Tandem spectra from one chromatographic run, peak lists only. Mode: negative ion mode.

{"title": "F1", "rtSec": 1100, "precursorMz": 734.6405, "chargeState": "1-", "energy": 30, "moz": [83.025,112.986,261.202,397.765], "y": [100,45,37,28]}

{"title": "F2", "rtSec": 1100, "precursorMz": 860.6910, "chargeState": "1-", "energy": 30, "moz": [208.071,100.933,93.256,454.127,210.741], "y": [100,78,71,69,67]}

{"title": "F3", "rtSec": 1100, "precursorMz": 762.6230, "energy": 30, "moz": [141.017,641.816,340.688,288.984], "y": [100,55,55,45]}

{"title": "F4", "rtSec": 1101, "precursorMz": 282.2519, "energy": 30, "moz": [282.252,201.027,102.125,108.112], "y": [100,9,8,8]}

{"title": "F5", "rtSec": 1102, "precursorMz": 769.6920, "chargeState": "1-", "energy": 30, "moz": [87.009,231.417,257.459,683.095,293.488,103.175], "y": [100,94,82,80,77,75]}

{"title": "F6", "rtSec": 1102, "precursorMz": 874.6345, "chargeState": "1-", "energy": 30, "moz": [801.684,141.017,168.044], "y": [100,40,38]}

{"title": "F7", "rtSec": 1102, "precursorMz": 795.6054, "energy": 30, "moz": [112.986,145.051,141.018,149.005,86.023,348.200], "y": [100,41,20,16,16,15]}

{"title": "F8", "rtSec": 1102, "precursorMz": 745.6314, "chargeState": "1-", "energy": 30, "moz": [165.436,106.845,272.285,122.434], "y": [100,99,98,90]}

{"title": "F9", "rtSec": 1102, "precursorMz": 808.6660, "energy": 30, "moz": [157.051,98.939,156.980,740.709,515.369], "y": [100,78,70,32,28]}

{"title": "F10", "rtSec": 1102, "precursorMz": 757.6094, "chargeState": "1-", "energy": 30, "moz": [303.234,682.637,277.217,284.267,152.996], "y": [100,96,32,29,27]}

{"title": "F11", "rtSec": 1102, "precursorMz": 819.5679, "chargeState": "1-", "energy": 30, "moz": [100.242,188.024,194.614,184.666], "y": [100,92,87,82]}

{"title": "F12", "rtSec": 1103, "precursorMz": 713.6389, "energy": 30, "moz": [653.625,410.398,411.406,315.772,88.865,94.105,228.268], "y": [100,13,10,9,9,8,7]}

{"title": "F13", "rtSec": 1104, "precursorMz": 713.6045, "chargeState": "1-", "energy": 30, "moz": [653.626,100.934,101.268,79.867], "y": [100,30,27,23]}

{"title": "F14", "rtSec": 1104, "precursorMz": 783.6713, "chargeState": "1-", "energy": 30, "moz": [219.531,120.700,158.977,503.974], "y": [100,95,86,85]}

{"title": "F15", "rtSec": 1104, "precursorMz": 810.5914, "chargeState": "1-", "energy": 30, "moz": [100.933,158.975,296.218,622.897,120.939,264.999,200.253,167.123], "y": [100,71,13,11,10,10,10,10]}

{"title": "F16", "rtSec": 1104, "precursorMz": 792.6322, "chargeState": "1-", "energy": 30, "moz": [141.017,130.148,334.240,174.881,435.079], "y": [100,42,31,29,29]}

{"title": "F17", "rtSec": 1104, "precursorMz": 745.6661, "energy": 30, "moz": [685.646,305.249,152.997,303.233,605.483], "y": [100,41,36,32,32]}

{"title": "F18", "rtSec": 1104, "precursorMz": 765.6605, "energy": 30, "moz": [723.648,765.659,81.548,153.958], "y": [100,64,14,14]}

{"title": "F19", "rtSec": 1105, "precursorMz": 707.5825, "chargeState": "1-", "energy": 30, "moz": [618.588,557.571,77.748,196.002,164.419], "y": [100,34,33,33,32]}

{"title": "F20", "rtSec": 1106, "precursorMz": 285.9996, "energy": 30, "moz": [59.014,52.043,109.946,61.004], "y": [100,24,21,19]}

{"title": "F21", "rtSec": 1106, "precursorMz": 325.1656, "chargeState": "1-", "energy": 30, "moz": [108.851], "y": [100]}

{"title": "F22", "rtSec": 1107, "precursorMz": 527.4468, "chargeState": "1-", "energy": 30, "moz": [527.448,61.988,121.030,87.009,164.947], "y": [100,10,9,8,8]}

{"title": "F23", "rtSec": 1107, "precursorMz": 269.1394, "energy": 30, "moz": [94.916], "y": [100]}

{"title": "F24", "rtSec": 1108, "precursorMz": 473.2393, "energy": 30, "moz": [59.014,288.818], "y": [100,32]}

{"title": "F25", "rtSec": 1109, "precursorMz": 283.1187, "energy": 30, "moz": [201.025], "y": [100]}

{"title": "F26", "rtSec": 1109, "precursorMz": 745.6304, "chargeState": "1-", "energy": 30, "moz": [480.757,332.132,508.138,167.149], "y": [100,98,95,94]}

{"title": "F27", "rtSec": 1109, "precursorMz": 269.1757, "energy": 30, "moz": [269.175,56.086], "y": [100,39]}

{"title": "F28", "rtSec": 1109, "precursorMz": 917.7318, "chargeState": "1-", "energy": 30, "moz": [843.697,168.044,844.702,379.760,898.548,218.778,158.975], "y": [100,41,14,9,9,9,9]}

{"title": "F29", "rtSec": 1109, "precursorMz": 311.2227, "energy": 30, "moz": [223.207,311.221,87.009,293.212,57.071], "y": [100,63,36,33,29]}

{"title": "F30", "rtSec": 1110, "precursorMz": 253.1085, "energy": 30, "moz": [209.154,171.102,230.926], "y": [100,30,20]}

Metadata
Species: Caenorhabditis elegans
Mass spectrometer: Thermo Orbitrap ID-X Tribrid
Preparation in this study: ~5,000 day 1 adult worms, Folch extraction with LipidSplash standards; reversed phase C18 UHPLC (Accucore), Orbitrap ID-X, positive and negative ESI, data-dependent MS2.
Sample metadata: method: negative mode lipidomics, C18; medium: NGM plates with OP50, 51 mM NaCl; time: day 1 adult; material: whole worms (day 1 adults); genotype: osm-8(dr170) ptr-23(dr180) double mutant
Data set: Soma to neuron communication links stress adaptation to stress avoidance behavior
